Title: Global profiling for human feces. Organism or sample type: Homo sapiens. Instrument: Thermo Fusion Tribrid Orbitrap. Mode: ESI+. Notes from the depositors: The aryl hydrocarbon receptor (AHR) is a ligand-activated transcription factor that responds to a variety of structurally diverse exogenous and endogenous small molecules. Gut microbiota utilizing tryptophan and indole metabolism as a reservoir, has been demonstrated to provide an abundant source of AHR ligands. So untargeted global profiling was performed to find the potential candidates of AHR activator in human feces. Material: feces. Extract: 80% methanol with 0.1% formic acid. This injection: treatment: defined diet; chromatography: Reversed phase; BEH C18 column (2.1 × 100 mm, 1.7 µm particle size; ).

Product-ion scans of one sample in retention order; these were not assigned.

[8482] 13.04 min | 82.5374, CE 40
LARGE: 59.639; 66.418

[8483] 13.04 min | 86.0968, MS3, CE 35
LARGE: 50.985; 51.187; 57.518; 59.762; 60.478; 60.779; 61.260; 62.092; 63.069; 64.103; 66.529; 68.080; 68.561; 72.080; 75.959; 78.975; 81.073; 81.938; 82.728; 83.982

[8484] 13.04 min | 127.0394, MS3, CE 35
LARGE: 127.039 | MEDIUM: 60.976

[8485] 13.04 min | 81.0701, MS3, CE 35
LARGE: 64.935; 65.472; 75.384; 77.713

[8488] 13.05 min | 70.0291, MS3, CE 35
LARGE: 67.539

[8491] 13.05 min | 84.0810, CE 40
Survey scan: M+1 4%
LARGE: 56.050; 84.081

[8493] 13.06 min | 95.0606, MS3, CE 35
LARGE: 95.061 | MEDIUM: 53.658; 54.034; 66.457; 68.050; 76.243

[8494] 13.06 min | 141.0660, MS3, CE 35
LARGE: 51.049; 51.058; 51.579; 52.677; 53.551; 54.947; 56.481; 59.962; 60.106; 63.299; 65.108; 66.801; 68.100; 69.450; 70.563; 71.985; 75.077; 88.827; 95.061; 96.068; 106.103; 107.256; 108.918; 126.538; 129.014; 129.230; 130.219; 141.068

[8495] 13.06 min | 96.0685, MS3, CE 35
LARGE: 54.034; 68.050; 96.069 | MEDIUM: 78.886

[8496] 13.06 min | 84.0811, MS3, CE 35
LARGE: 50.065; 50.169; 51.719; 52.296; 53.182; 53.555; 54.050; 56.050; 56.913; 59.046; 59.963; 60.751; 62.228; 62.589; 64.064; 65.046; 65.493; 67.174; 67.443; 70.084; 71.131; 71.709; 73.549; 78.525; 78.694

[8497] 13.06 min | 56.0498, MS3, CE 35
LARGE: 50.059; 51.156; 51.310; 52.253; 54.094

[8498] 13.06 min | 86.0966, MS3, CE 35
LARGE: 52.004; 52.979; 53.927; 55.333; 56.870; 57.118; 63.119; 63.432; 66.842; 73.808; 83.269; 86.096 | MEDIUM: 53.980; 55.134; 58.923; 61.331; 76.619; 80.609; 82.852

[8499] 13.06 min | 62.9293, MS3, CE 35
LARGE: 55.376; 62.929

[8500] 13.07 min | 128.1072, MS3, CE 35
LARGE: 52.162; 53.025; 55.637; 56.301; 60.103; 63.316; 64.378; 64.630; 68.193; 68.695; 74.059; 75.132; 79.969; 80.000; 90.840; 91.041; 97.054; 102.506; 106.416; 108.106; 109.374; 118.140; 118.354; 119.992; 122.344; 123.106

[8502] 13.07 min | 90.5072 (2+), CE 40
LARGE: 57.935; 72.081; 115.965; 116.973 | MEDIUM: 50.686; 56.965; 97.010; 133.975; 134.059; 172.322

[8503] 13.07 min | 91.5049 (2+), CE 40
LARGE: 178.279 | MEDIUM: 59.931; 65.039; 71.052; 71.154; 80.784; 117.960; 118.137; 125.566

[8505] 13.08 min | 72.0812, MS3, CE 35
LARGE: 69.626

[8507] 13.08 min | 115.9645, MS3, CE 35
LARGE: 50.186; 50.840; 51.504; 52.012; 54.915; 57.220; 58.841; 59.210; 61.921; 62.169; 66.126; 70.190; 73.963; 74.368; 74.938; 75.004; 76.156; 76.166; 77.475; 80.076; 81.088; 89.803; 92.456; 93.453; 93.911; 112.085

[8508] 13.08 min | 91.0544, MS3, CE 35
LARGE: 50.766; 51.040; 52.232; 53.090; 53.096; 53.385; 54.254; 54.472; 54.818; 57.542; 59.901; 61.917; 63.513; 68.580; 78.091; 80.390; 85.688; 87.502; 91.054

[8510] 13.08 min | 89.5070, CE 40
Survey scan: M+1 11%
LARGE: 72.937 | MEDIUM: 59.638; 71.262; 72.045; 76.571

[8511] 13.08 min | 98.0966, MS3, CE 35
LARGE: 70.065; 98.097

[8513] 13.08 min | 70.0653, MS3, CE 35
LARGE: 50.688; 51.393; 51.633; 52.061; 52.827; 53.195; 54.502; 55.071; 58.332; 58.448; 64.892; 64.900; 65.159; 66.762; 67.744; 67.876; 68.042

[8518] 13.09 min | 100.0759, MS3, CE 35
LARGE: 100.076 | MEDIUM: 52.219; 56.050; 73.688

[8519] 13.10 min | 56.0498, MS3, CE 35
LARGE: 50.520; 51.309; 52.394; 53.089; 53.536; 54.247; 56.050

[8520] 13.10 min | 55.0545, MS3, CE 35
LARGE: 53.261

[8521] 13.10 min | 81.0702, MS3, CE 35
LARGE: 58.275; 81.070

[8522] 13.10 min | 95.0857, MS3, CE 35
LARGE: 51.215; 55.055; 55.180; 67.055; 83.268; 95.086

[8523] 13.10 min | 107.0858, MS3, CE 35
LARGE: 62.364; 62.740; 91.054

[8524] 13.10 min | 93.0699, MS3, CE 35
LARGE: 57.432; 62.960

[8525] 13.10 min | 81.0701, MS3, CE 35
LARGE: 72.598
